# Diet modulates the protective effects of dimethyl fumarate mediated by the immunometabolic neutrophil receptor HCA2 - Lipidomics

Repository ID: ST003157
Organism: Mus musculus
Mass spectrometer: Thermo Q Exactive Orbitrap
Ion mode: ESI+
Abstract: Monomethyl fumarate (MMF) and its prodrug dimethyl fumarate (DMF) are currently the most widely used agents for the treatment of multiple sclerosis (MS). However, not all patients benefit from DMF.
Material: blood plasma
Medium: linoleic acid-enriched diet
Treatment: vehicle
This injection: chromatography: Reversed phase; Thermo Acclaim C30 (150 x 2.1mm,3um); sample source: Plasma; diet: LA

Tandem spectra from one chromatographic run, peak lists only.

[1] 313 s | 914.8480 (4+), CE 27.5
moz = { 309.280,310.282,283.175,508.410,1570.109,1599.297,307.263,283.265,409.878,507.816,481.048 };
intensity = { 100,18,10,10,10,9,9,7,7,7,7 };

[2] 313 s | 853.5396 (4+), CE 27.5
moz = { 309.279,283.263,544.778,1128.911,674.640,820.095,584.076,572.179,310.282,272.256,333.053,272.086 };
intensity = { 100,23,18,15,15,15,14,14,12,11,11,11 };

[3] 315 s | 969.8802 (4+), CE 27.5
moz = { 309.280,310.283,283.176,3361.231,1217.528,945.829,647.341,327.203,371.228,265.075,278.917 };
intensity = { 100,22,12,9,9,8,8,8,7,7,6 };

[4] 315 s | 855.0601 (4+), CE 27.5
moz = { 309.280,307.263,1019.642,821.982,1292.112,310.286,479.502,573.572,503.097,517.004,419.363,311.598,309.848 };
intensity = { 100,23,18,18,17,16,15,14,14,13,13,12,11 };

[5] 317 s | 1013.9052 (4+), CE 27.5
moz = { 309.280,310.283,3595.921,1396.865,419.331,500.317,394.171,395.660 };
intensity = { 100,18,16,15,10,10,10,9 };

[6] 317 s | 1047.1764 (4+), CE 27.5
moz = { 309.279,310.285,3041.639,3007.325,3563.831,3467.194,2290.553,508.664,2275.677,995.130,1592.025,1628.753,1282.490,376.013,626.978,368.747 };
intensity = { 100,23,23,20,19,19,18,18,17,17,17,17,14,13,13,11 };

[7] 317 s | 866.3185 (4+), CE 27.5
moz = { 309.280,310.284,1700.751,2534.231,798.494,1931.059,661.873,294.033 };
intensity = { 100,22,13,13,12,12,9,8 };

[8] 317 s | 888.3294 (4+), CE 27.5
moz = { 309.279,2859.826,2813.445,310.284,2016.055,1960.211,720.767,1179.706,1977.516,812.103,681.192,860.250,358.568,577.101,267.071,244.606 };
intensity = { 100,20,16,16,16,15,15,14,14,13,12,12,11,10,9,9 };

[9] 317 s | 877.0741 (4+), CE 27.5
moz = { 309.279,310.283,2342.677,723.737,370.321,286.065 };
intensity = { 100,16,9,8,8,6 };

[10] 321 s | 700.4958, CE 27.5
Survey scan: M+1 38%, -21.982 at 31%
moz = { 700.499,341.307,91.954,184.075,91.948,508.480,73.064 };
intensity = { 100,10,9,4,4,4,2 };

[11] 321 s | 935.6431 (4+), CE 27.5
moz = { 309.279,528.305,527.304,676.360,415.176,638.306,581.237,472.243,471.241,732.426,582.246,416.179,675.351,3002.101,694.372,970.752,310.284,453.091,313.403,282.343,274.714 };
intensity = { 100,49,48,30,30,29,29,28,28,26,24,24,19,18,16,14,14,13,11,10,9 };

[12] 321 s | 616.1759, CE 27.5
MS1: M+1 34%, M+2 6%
moz = { 616.176,91.950,68.004,557.163,521.075,126.079 };
intensity = { 100,49,28,28,22,21 };

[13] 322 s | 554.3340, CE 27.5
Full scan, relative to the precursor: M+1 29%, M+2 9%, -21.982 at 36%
moz = { 185.991,91.954,91.948,508.451,554.339,142.939,66.964 };
intensity = { 100,56,38,38,31,29,16 };

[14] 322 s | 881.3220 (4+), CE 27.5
moz = { 309.280,310.282,1807.099,490.144,506.216,425.297,359.553,273.668,272.615,255.809 };
intensity = { 100,24,20,14,13,13,12,11,11,11 };

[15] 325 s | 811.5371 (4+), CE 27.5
moz = { 309.280,310.283,1120.545,2324.877,831.935,1312.719,1370.799,452.364,283.266,396.116,328.410 };
intensity = { 100,20,10,9,8,8,8,7,6,6,5 };

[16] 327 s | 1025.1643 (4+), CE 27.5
moz = { 309.279,310.285,2924.576,3554.826,508.629,996.565,904.960,763.860,503.094,882.924,434.453,542.581,283.177,432.101,300.686 };
intensity = { 100,20,15,12,10,10,10,9,9,9,9,8,7,7,7 };

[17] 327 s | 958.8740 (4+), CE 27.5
moz = { 309.279,310.284,283.175,1586.473,1025.534,1465.635,327.203,307.264,415.248,424.707,339.977,293.436 };
intensity = { 100,22,7,6,6,5,5,4,4,4,4,3 };

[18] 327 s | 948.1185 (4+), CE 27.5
moz = { 309.279,310.283,2058.697,1147.541,519.941,675.706,658.627,259.960 };
intensity = { 100,18,9,7,6,5,5,4 };

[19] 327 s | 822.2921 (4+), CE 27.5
moz = { 309.279,310.283,763.481,3090.910,307.266,1424.771,639.496,513.794,657.409,830.440,508.668,876.025,258.627 };
intensity = { 100,13,10,10,9,9,9,9,9,8,8,8,5 };

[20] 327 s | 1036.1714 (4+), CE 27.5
moz = { 309.280,310.284,508.288,664.751,3470.275,994.602,614.450 };
intensity = { 100,21,16,16,15,12,11 };

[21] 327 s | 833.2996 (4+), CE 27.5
moz = { 309.279,310.283,307.265,2019.520,890.827,752.365,508.391,674.752,472.284,412.849,313.017,283.261,321.689,265.258,362.948 };
intensity = { 100,23,8,8,7,7,7,7,6,6,6,6,6,6,5 };

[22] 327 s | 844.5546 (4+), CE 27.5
moz = { 309.280,844.549,310.285,661.484,3059.394,1592.140,2913.353,2098.948,785.469,781.354,908.789,531.002,253.867,246.438,506.075,282.032,258.016 };
intensity = { 100,22,20,11,9,9,9,8,7,6,6,5,5,5,5,4,4 };

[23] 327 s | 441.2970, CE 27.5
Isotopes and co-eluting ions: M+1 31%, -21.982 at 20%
moz = { 441.300,91.954,264.809,134.820,145.076,56.009,214.207,437.486,179.824 };
intensity = { 100,46,14,14,13,13,13,13,11 };

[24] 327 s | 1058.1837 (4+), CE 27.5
moz = { 309.280,1670.800,2952.011,614.768,310.282,434.425 };
intensity = { 100,42,41,31,28,27 };

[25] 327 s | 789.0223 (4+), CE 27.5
moz = { 309.280,310.284,307.264,1987.045,283.264,771.958 };
intensity = { 100,16,13,12,10,8 };

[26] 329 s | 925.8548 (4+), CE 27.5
moz = { 309.279,310.283,2839.216,1578.044,1596.963,2695.553,721.370,1493.319,1204.892,753.632,872.227,540.863,512.718,328.460,363.314,262.726 };
intensity = { 100,14,12,11,10,9,9,8,8,8,7,7,6,6,6,5 };

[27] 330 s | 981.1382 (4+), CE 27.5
moz = { 309.280,310.283,309.315,1586.585,1902.577,1862.198,929.924,1445.811,498.806,1446.168,371.228,875.213,457.711,523.274,283.174,362.862,408.717,358.438,373.638 };
intensity = { 100,28,8,7,7,7,6,6,6,6,6,6,5,5,5,5,5,5,5 };

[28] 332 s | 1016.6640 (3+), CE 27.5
moz = { 309.281,1595.024,307.265,310.281,687.848,508.524 };
intensity = { 100,30,26,24,23,20 };

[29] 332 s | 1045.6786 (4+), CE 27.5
moz = { 309.280,3246.217,1874.429,1818.380,1821.114,660.959,307.265,409.296,466.352,506.249,300.351,288.423 };
intensity = { 100,31,25,22,21,19,19,18,17,16,15,14 };

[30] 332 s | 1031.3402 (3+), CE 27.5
moz = { 309.280,1508.129,864.352,386.338,489.983,727.958,542.554,769.098,841.706,336.625,441.839 };
intensity = { 100,22,21,20,19,19,17,17,17,16,16 };

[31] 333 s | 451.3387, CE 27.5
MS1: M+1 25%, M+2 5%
moz = { 451.340,91.952,229.181,174.091,204.984,443.531,78.953 };
intensity = { 100,26,7,6,6,6,5 };

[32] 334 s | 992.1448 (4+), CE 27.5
moz = { 309.279,310.283,3207.939,1203.190,3645.180,1187.550,713.778,480.927,440.337,307.225 };
intensity = { 100,22,11,10,9,8,8,7,6,6 };

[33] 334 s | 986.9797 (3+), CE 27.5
moz = { 309.279,307.266,2582.426,821.828,1495.222,821.354,611.050,1070.673,310.282,337.395,217.014,255.634,219.506,204.989 };
intensity = { 100,20,19,17,16,16,15,15,13,12,11,10,9,9 };

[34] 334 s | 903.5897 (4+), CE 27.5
moz = { 309.279,310.283,3225.663,2861.134,2302.711,1788.690,1028.753,1510.265,741.099,287.296,460.616,797.920,278.167,604.360,526.481,280.338 };
intensity = { 100,22,15,13,13,12,11,10,9,9,9,9,9,8,8,8 };

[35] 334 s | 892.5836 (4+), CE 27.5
moz = { 309.280,310.284,2741.535,1957.970,739.065,617.163,772.102,508.550,513.808,403.588,283.264,295.098 };
intensity = { 100,18,16,14,12,12,11,11,10,10,10,9 };

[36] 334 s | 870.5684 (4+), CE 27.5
moz = { 309.279,2413.113,310.285,811.497,1474.176,283.264,543.421,399.992,385.446,352.875 };
intensity = { 100,18,18,17,16,16,12,12,11,11 };

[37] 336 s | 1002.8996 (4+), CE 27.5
moz = { 309.279,310.283,3717.033,1147.830,508.612,1116.071,505.157,283.268,327.203 };
intensity = { 100,16,9,7,6,6,5,5,5 };

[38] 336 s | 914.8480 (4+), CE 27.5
moz = { 309.279,310.284,1452.968,2673.520,1809.729,323.290,274.585 };
intensity = { 100,23,9,9,8,6,5 };

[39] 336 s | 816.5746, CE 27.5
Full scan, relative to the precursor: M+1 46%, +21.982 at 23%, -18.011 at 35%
moz = { 184.074,91.952,89.060,133.087 };
intensity = { 100,7,5,4 };

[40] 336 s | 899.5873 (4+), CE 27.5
moz = { 309.279,310.284,508.274,2128.186,819.962,309.309,1047.627,1238.510,836.256,460.913,587.408,1231.150,666.047,464.100,420.283,420.234,285.240,256.589,375.936 };
intensity = { 100,11,8,8,8,7,7,7,7,7,7,6,6,6,6,6,5,5,5 };

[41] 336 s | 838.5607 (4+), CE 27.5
moz = { 779.485,655.497,309.279,838.565,487.010,310.282,506.477,457.731 };
intensity = { 100,56,42,34,10,9,9,8 };

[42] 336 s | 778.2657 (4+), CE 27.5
moz = { 309.279,2420.902,1883.700,836.100,558.864,345.666,464.679,461.425,512.838,310.282,381.976,412.110,284.748,313.158 };
intensity = { 100,15,14,11,11,11,11,9,9,9,9,9,9,8 };

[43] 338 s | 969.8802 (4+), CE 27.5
moz = { 309.280,310.283,2264.989,327.201,535.366,447.137,316.995,266.814 };
intensity = { 100,12,7,6,5,5,4,4 };

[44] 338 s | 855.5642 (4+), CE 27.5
moz = { 309.279,651.386,310.283,2954.179,1086.355,690.347,752.910 };
intensity = { 100,30,20,7,7,6,6 };

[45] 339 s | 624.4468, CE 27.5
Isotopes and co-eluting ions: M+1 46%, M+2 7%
moz = { 91.949,165.092,508.442,305.704,218.937,54.918 };
intensity = { 100,54,34,26,23,21 };

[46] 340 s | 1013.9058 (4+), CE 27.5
moz = { 309.279,2962.446,3102.378,3103.538,2939.899,534.916,1003.286,675.334,310.284,878.640 };
intensity = { 100,23,22,21,19,18,17,17,17,15 };

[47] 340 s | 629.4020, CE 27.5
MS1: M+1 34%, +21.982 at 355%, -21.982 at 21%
moz = { 184.074,199.022,91.950,181.011,338.757,355.430,264.270,114.016 };
intensity = { 100,70,54,12,12,12,12,11 };

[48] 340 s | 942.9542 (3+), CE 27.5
moz = { 309.279,307.263,1892.043,310.283,542.002,907.416,354.022,696.117,260.721,444.227,283.177,255.227,233.194 };
intensity = { 100,19,13,12,11,11,10,9,9,9,8,8,7 };

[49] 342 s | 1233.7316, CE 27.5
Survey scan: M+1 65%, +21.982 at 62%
moz = { 91.951,186.077,204.088,138.056,126.055,366.139,673.226,291.313,271.732,115.015,116.100,245.904,161.189,131.116 };
intensity = { 100,73,56,28,18,17,17,14,14,14,14,13,13,13 };

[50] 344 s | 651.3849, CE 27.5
moz = { 184.074,185.077,86.097 };
intensity = { 100,18,4 };

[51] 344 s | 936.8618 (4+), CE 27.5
moz = { 309.280,310.283,783.509,3254.234,1915.981,842.581,611.575,277.828,324.976,314.081 };
intensity = { 100,15,12,9,8,7,6,5,5,5 };

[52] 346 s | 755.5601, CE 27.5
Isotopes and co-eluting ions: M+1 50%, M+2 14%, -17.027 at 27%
moz = { 89.060,309.280,91.949,91.955,184.074,354.983,398.469,611.437,578.438,376.067,175.932 };
intensity = { 100,76,72,61,53,37,36,35,34,32,31 };

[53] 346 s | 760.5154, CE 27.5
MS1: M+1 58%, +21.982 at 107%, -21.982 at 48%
moz = { 148.004,502.261,395.255,520.272,484.251,184.074 };
intensity = { 100,20,5,5,4,4 };

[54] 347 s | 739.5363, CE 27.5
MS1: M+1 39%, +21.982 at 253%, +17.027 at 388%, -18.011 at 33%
moz = { 91.951,89.060,449.045,290.057,518.548 };
intensity = { 100,67,51,41,40 };

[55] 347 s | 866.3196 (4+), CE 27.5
moz = { 309.280,310.283,784.503,798.468,672.460,1640.864,807.498,622.457,736.651,471.373,596.351,403.864,276.796 };
intensity = { 100,16,15,15,12,9,9,8,8,8,7,7,6 };

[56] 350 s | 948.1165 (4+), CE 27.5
moz = { 309.280,310.284,2617.287,2031.149,1620.056,985.301,1063.933,1312.583 };
intensity = { 100,25,16,16,14,12,12,12 };

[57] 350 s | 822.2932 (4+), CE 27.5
moz = { 309.280,639.493,763.493,310.283,508.142,1601.059,1030.838,1567.035,540.197,732.235,477.358,639.396,641.292,356.125,282.627,227.280 };
intensity = { 100,28,22,16,9,8,7,7,7,7,6,6,6,5,5,4 };

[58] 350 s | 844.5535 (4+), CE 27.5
moz = { 309.279,661.478,310.283,785.477,3268.782,2340.455,596.554,615.421,964.957,248.896,241.985 };
intensity = { 100,19,15,13,7,6,5,5,5,4,4 };

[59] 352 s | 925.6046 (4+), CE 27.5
moz = { 309.279,310.282,1598.502,1494.844,1241.221,1158.225,585.067,574.226,337.275,564.896,559.864,261.659,263.586,355.697,265.778 };
intensity = { 100,28,17,15,14,14,13,12,12,11,11,10,10,9,8 };

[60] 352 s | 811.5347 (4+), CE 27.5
moz = { 309.280,310.283,2013.760,2622.715,2104.528,371.229,649.929,283.263,656.034,807.027,583.041,468.788,288.150 };
intensity = { 100,17,6,6,6,6,6,6,5,5,5,5,4 };
